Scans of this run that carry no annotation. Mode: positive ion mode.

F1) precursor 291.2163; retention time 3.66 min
(54.9320,8); (57.0000,65); (58.9571,18); (81.0191,11); (85.0611,9); (90.9120,6); (95.1251,22); (97.1020,10); (99.0101,7); (100.8600,7); (105.0401,30); (107.0950,6); (109.0990,16); (121.0660,100); (123.1651,7); (125.0101,15); (137.1821,13); (144.9921,9); (147.1840,7); (147.8221,7); (157.0830,12); (161.1510,14); (162.9550,6); (165.1031,7); (173.0951,6); (175.0580,11); (176.9080,10); (178.9550,17); (189.1480,10); (196.9930,65); (199.0660,8); (203.0431,8); (215.0970,6); (230.9630,8); (244.9470,19); (273.0700,38)

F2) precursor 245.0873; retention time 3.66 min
(54.9240,45); (56.0330,21); (56.9550,9); (71.0220,12); (73.0020,17); (80.9160,15); (83.0960,42); (84.0590,33); (95.0701,14); (97.1180,16); (99.0430,51); (101.0041,13); (109.1130,9); (112.0210,9); (115.0350,10); (132.8210,13); (140.0190,13); (142.0570,11); (144.9960,56); (159.0460,11); (160.1170,9); (160.9240,61); (162.9720,75); (171.1051,15); (175.1570,12); (179.1350,10); (185.1530,15); (189.1820,13); (203.0320,10); (204.0730,100); (214.8640,10); (217.1260,65); (219.0290,20); (222.0250,85); (227.1440,24); (245.0900,98)

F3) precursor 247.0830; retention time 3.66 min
(56.9320,24); (68.9880,12); (81.0500,19); (83.0021,14); (86.0371,12); (93.1110,9); (94.9640,21); (97.0920,20); (98.9730,10); (100.1270,45); (101.0071,9); (104.9311,10); (107.0941,22); (108.9700,26); (116.1341,15); (121.0081,20); (123.0740,13); (135.1020,19); (139.1750,9); (145.0260,20); (147.0551,10); (149.0961,11); (160.9800,12); (163.1390,23); (168.0790,11); (173.1580,9); (175.0621,11); (177.1190,21); (187.0110,17); (189.0980,24); (190.9920,13); (201.2440,12); (204.9131,10); (219.1560,10); (224.0110,100); (229.2630,57)

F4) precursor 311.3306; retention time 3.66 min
(57.0051,11); (69.0440,6); (71.0040,7); (72.9270,21); (83.0041,6); (90.9840,16); (221.0211,82); (225.0220,37); (226.9090,6); (239.0450,100); (293.1860,11)

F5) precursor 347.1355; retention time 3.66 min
(56.9430,12); (68.9210,15); (70.9340,23); (90.9031,10); (92.9970,21); (95.1110,28); (99.1210,12); (99.9660,21); (108.1120,82); (109.0341,19); (121.1531,22); (128.0321,11); (128.9861,13); (148.9890,13); (154.9160,10); (160.9250,17); (164.9270,11); (174.9670,10); (184.8881,9); (196.2231,16); (201.9890,10); (205.0930,16); (219.2251,12); (224.0241,100); (227.2061,18); (234.8930,11); (257.0010,11); (264.8870,14); (270.9411,14); (273.2330,19); (283.2160,21); (287.0760,27); (288.8250,18); (291.2681,28); (319.2250,12); (328.9970,11)

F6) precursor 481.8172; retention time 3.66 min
(57.0461,45); (128.1710,30); (157.1541,30); (185.8100,34); (228.0650,33); (236.8120,30); (237.9480,59); (250.8620,27); (257.0730,39); (263.0610,35); (272.9560,27); (279.0840,31); (280.7731,29); (300.9170,30); (319.3530,29); (329.9870,51); (336.1330,30); (342.1700,45); (365.0060,29); (367.2680,72); (370.0070,50); (371.7910,28); (382.2961,38); (383.1910,48); (383.7570,30); (390.7160,78); (394.2840,61); (408.4221,100); (408.8010,49); (409.3391,51); (414.8700,30); (437.8270,47); (454.9380,66); (463.0951,45); (465.3031,74); (469.0750,48)

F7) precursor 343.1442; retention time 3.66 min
(55.0000,15); (56.9771,13); (68.9550,12); (72.0150,8); (72.9840,56); (74.9401,13); (91.0800,54); (92.0051,6); (92.9590,15); (95.0111,9); (99.0820,21); (105.0900,59); (123.0160,10); (125.0250,11); (156.8360,6); (163.0580,81); (189.0020,8); (194.8590,6); (197.0091,7); (201.1230,6); (201.8561,22); (202.2160,35); (205.1241,7); (214.0251,10); (220.0121,100); (227.1610,7); (231.1800,10); (240.1610,13); (255.0801,8); (274.8831,9); (286.9820,7); (301.3141,10); (307.1920,8); (314.9060,8); (325.1750,16); (326.9400,21)

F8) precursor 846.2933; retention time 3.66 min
(72.9571,21); (80.9530,10); (90.9491,12); (108.0510,14); (165.8850,15); (166.9430,12); (173.9420,10); (190.2130,9); (191.0450,9); (212.1091,13); (221.0430,50); (224.9881,100); (227.1850,18); (229.0670,9); (233.1190,18); (239.0520,54); (244.9010,16); (313.1330,11); (325.7890,34); (336.0961,12); (503.1741,12); (514.3781,11); (527.5610,11); (536.6921,16); (559.1190,16); (563.7961,29); (586.7480,10); (609.8150,11); (647.0110,9); (655.9521,11); (675.1150,22); (703.0020,9); (703.9620,11); (707.6330,10); (709.3650,9); (792.4980,12)

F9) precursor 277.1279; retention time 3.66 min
(54.9540,7); (56.9510,21); (70.9790,8); (81.0931,5); (84.9710,6); (94.9970,9); (99.0591,12); (107.1230,5); (108.9861,7); (119.0470,6); (131.1540,5); (133.0190,14); (134.9960,6); (143.1541,5); (145.0040,5); (156.9681,32); (159.0730,27); (160.9781,13); (162.9661,5); (168.0520,6); (170.9650,10); (173.1100,9); (175.1050,8); (177.0861,10); (179.0620,10); (183.1200,9); (198.9691,6); (203.2210,6); (217.0571,4); (220.7791,6); (221.1080,15); (233.0310,5); (234.8000,8); (235.1951,100); (241.1580,4); (259.1580,11)

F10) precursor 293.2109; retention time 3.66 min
(56.9500,14); (58.9750,9); (68.9831,4); (71.0540,8); (95.1100,8); (101.0770,100); (109.0321,6); (121.0280,6); (122.9990,14); (131.1311,6); (135.0380,10); (137.0101,6); (147.0291,5); (149.0030,21); (189.0591,4); (191.1080,7); (209.1711,6); (237.2120,10); (247.0880,4); (275.1630,12)

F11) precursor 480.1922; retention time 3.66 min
(149.0251,42); (149.9130,19); (150.9070,37); (167.0240,19); (169.0151,23); (169.9390,23); (221.2190,40); (222.0460,24); (222.9790,100); (224.0960,20); (224.9870,44); (225.9451,30); (227.1161,72); (228.9350,24); (239.0100,21); (240.9590,47); (241.7450,19); (243.1230,48); (282.8760,19); (287.2430,17); (296.9431,41); (297.3470,35); (298.1691,55); (299.0851,61); (300.9271,89); (336.2090,21); (355.0270,17); (356.9300,35); (357.3770,17); (359.0870,39); (371.0800,41); (372.2661,52); (373.1521,58); (402.9320,20); (407.9780,20); (444.1931,28)

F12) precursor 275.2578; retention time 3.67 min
(44.9390,20); (54.9980,11); (56.9921,43); (71.0731,42); (80.9830,16); (88.8750,12); (95.0170,34); (105.0830,22); (106.9860,12); (109.1291,35); (118.9001,12); (121.0091,32); (131.1030,10); (135.0240,14); (145.1321,23); (147.0531,11); (149.0881,36); (150.9011,18); (158.9170,10); (161.1021,19); (163.0061,14); (164.9671,25); (172.9100,16); (174.8441,11); (177.1500,35); (179.0790,15); (191.2001,18); (197.0160,16); (198.9651,14); (201.1311,25); (202.9890,11); (215.2230,10); (217.0940,29); (229.0210,12); (246.8521,14); (257.1620,100)

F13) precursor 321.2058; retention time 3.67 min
(54.9170,9); (56.9221,11); (72.9041,8); (74.8910,8); (80.9581,17); (95.0250,16); (98.9620,100); (101.1070,9); (107.1131,12); (111.1461,9); (121.0590,22); (123.0711,13); (133.0940,8); (135.1331,11); (137.0000,9); (149.0750,19); (151.1541,7); (161.1840,9); (163.0411,13); (165.0190,8); (171.1300,11); (175.0321,12); (184.8590,11); (202.9141,14); (208.9581,10); (212.9600,9); (227.0431,22); (229.0651,12); (244.9570,21); (257.1930,9); (259.1490,12); (261.1161,11); (275.2131,17); (284.9600,9); (293.2050,15); (303.2590,23)

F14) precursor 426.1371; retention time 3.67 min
(56.9771,8); (71.0451,14); (121.1011,13); (139.0791,29); (185.0690,26); (203.1510,100)

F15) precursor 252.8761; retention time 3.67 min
(56.9490,34); (58.9240,10); (66.9680,8); (68.8791,17); (80.9950,9); (83.0480,9); (84.9971,9); (95.0620,17); (97.1181,22); (99.0780,100); (107.0161,23); (109.0341,8); (110.9720,11); (117.0510,6); (123.1501,22); (133.0550,10); (135.1331,8); (137.0880,9); (141.0590,44); (146.8921,9); (151.0180,12); (153.0280,11); (164.8230,6); (170.9030,5); (175.1091,12); (179.0281,28); (183.0731,7); (184.9420,11); (190.9521,5); (193.0771,6); (195.2151,9); (197.1200,61); (217.2020,6); (229.0870,22); (229.8301,8); (235.1941,19)

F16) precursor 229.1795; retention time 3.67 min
(54.9841,16); (56.9591,4); (66.9510,4); (68.9950,25); (73.0811,6); (83.0611,9); (88.0141,13); (95.0360,6); (97.0121,6); (100.0520,100); (101.0440,5); (104.9350,6); (108.0681,43); (109.0900,8); (111.0250,4); (114.1021,15); (115.0461,12); (151.0110,12); (201.1061,5); (210.8890,4)

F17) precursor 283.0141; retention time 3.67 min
(55.0161,10); (88.0540,37); (142.0480,100)

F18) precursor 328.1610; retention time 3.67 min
(56.8900,6); (70.9690,5); (73.0190,12); (95.0401,5); (98.9671,24); (153.9980,6); (221.0921,71); (224.9470,27); (229.1620,10); (230.0130,6); (233.1441,9); (234.1700,12); (238.9570,100); (300.0760,8); (310.3510,6)

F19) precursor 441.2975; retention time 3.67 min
(99.0320,100); (315.1790,4); (352.1740,37)

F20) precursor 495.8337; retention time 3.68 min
(160.9920,29); (166.0871,41); (213.8801,44); (216.1300,38); (231.1561,56); (235.2141,47); (237.8640,39); (250.9100,38); (268.7590,38); (298.0090,59); (310.9311,32); (317.2650,49); (350.2690,39); (351.3340,41); (355.7121,53); (358.7720,30); (359.2791,36); (360.8250,73); (374.2131,31); (376.7820,36); (381.2321,50); (389.4780,41); (390.7820,40); (392.0190,56); (411.2560,35); (412.7500,41); (422.7511,48); (428.4650,63); (428.8730,34); (433.9590,34); (451.2660,40); (453.9200,51); (454.8080,39); (455.7111,43); (460.8600,100); (485.5260,49)

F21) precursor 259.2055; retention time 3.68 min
(55.0100,26); (57.0020,22); (69.0301,20); (83.0100,22); (86.0250,13); (96.9540,20); (99.0120,48); (101.0421,50); (102.0261,15); (104.8840,15); (111.1070,46); (123.0250,12); (127.9600,21); (128.9650,67); (130.0201,19); (141.0030,15); (141.9470,24); (145.0990,22); (146.9951,19); (157.0571,32); (158.9310,100); (160.8370,17); (163.0760,18); (166.8801,44); (175.0410,33); (185.0171,18); (187.1201,27); (194.8060,13); (199.1590,20); (203.1000,19); (213.0251,30); (215.0570,73); (217.1760,19); (231.2791,13); (241.0740,36); (241.9841,13)

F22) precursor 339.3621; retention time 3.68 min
(56.9540,100); (69.0130,17); (71.0250,27); (81.0370,13); (82.9771,31); (90.8930,11); (93.0880,9); (101.0941,24); (111.0070,24); (119.0951,14); (123.0731,28); (127.0850,9); (133.1071,6); (135.0350,33); (142.9100,6); (145.0730,13); (161.0080,6); (163.1420,11); (169.1301,16); (177.1240,7); (180.9651,17); (209.1350,19); (217.1601,7); (223.7601,6); (224.9330,7); (229.0450,21); (237.0821,11); (239.1921,9); (243.2001,9); (251.0381,10); (263.1470,13); (269.1891,12); (280.2090,7); (285.0570,10); (303.1800,11); (321.1720,26)

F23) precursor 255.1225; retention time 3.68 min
(54.9990,47); (57.0010,100); (67.0520,22); (69.0070,71); (71.0460,42); (81.0411,25); (83.0031,49); (85.0370,34); (87.9621,18); (93.0120,17); (94.9840,41); (97.0880,35); (98.8840,19); (108.9950,42); (111.1200,38); (114.1070,42); (119.1390,16); (121.0260,35); (123.1240,23); (125.0621,20); (134.9191,24); (137.1571,31); (139.1130,16); (142.1550,37); (149.0800,27); (152.9960,27); (158.9440,28); (177.1590,38); (179.0741,19); (195.0291,18); (196.9871,25); (199.1991,21); (209.1480,26); (218.9081,21); (231.0500,29); (237.0461,38)

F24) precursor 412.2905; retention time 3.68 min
(57.0420,15); (86.9990,67); (89.1160,8); (98.8980,16); (100.0151,100); (117.0471,20); (141.0640,8); (150.8500,15); (158.9370,11); (174.9261,21); (181.0770,8); (182.1830,8); (191.1241,9); (205.1970,19); (210.2060,14); (222.9360,17); (226.8370,10); (227.8830,10); (232.1350,9); (241.1070,9); (276.9651,18); (279.2490,10); (291.2570,11); (299.8130,7); (306.7510,20); (316.2410,9); (325.0000,14); (327.0840,8); (328.1071,25); (348.0790,8); (356.0760,11); (363.1790,15); (366.8390,8); (368.0441,7); (393.2821,7); (394.1801,11)

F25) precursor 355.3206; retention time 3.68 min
(57.0150,5); (72.9941,58); (90.9820,61); (95.0881,4); (267.1331,4); (268.9580,15); (284.9961,100)

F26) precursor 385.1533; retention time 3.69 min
(57.0170,9); (71.0510,21); (72.8930,10); (89.0760,5); (91.0940,6); (101.0570,28); (111.0700,55); (129.0780,100); (133.1190,6); (147.0030,47); (148.9390,4); (150.9820,10); (168.1130,4); (209.1330,6); (221.9631,11); (225.9870,14); (227.0931,11); (228.0060,17); (229.2080,4); (240.1940,7); (240.9950,7); (247.1450,6); (284.0901,4); (284.8720,4); (299.9650,5); (313.8750,4); (317.3351,5); (355.0441,19); (370.3520,6)

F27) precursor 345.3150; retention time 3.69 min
(97.0470,6); (99.0530,4); (109.0280,4); (111.0851,13); (121.1210,6); (122.9381,6); (149.0341,12); (151.0870,5); (163.1371,11); (168.8331,4); (177.1150,5); (186.9740,4); (190.9000,11); (198.9200,5); (203.7661,7); (204.1360,41); (210.9361,4); (214.8320,6); (215.2260,8); (217.1041,10); (222.0750,100); (225.1421,7); (230.9650,5); (244.9481,7); (246.9940,6); (251.2761,5); (255.2060,5); (284.9241,9); (326.8390,12); (328.1011,13)

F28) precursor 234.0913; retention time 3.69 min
(42.9080,9); (54.9780,11); (56.9860,5); (58.9060,5); (83.0750,22); (85.0950,7); (89.0330,7); (98.9551,9); (101.0170,14); (111.0840,62); (127.0891,4); (128.9691,10); (147.0830,9); (155.1051,69); (173.0521,95); (199.1840,11); (206.0520,7); (216.1671,7); (217.1370,100)

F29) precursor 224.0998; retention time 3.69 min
(58.8950,12); (72.9820,19); (73.8960,9); (80.9500,5); (82.9870,8); (86.0831,5); (90.9821,12); (91.9581,18); (93.0610,20); (95.0640,15); (99.0220,4); (100.0150,18); (108.0550,5); (110.0420,5); (113.0371,6); (122.1490,5); (123.0670,11); (129.9140,9); (137.8590,6); (139.9580,8); (146.1151,5); (147.9780,7); (149.0011,35); (150.0121,100); (155.8501,5); (156.9340,6); (164.2061,7); (168.0200,13); (178.1460,10); (191.9871,9); (194.0620,4); (196.1770,10); (206.1261,8); (209.9641,5)

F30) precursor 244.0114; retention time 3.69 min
(54.9580,76); (73.0411,26); (83.0751,100); (84.9070,11); (112.0010,11); (129.8830,6); (131.9410,8); (157.9751,7); (159.9910,29); (180.1000,5); (187.9980,9); (213.9770,5); (216.0320,17); (226.1130,11)

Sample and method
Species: Homo sapiens
Acquired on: Orbitrap Eclipse
Study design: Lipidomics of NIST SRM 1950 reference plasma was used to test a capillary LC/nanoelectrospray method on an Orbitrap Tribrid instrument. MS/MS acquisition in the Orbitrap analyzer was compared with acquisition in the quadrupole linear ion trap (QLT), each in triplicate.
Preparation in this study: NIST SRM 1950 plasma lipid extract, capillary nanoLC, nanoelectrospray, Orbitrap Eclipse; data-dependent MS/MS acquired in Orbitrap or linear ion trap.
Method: MS/MS in quadrupole linear ion trap
Material: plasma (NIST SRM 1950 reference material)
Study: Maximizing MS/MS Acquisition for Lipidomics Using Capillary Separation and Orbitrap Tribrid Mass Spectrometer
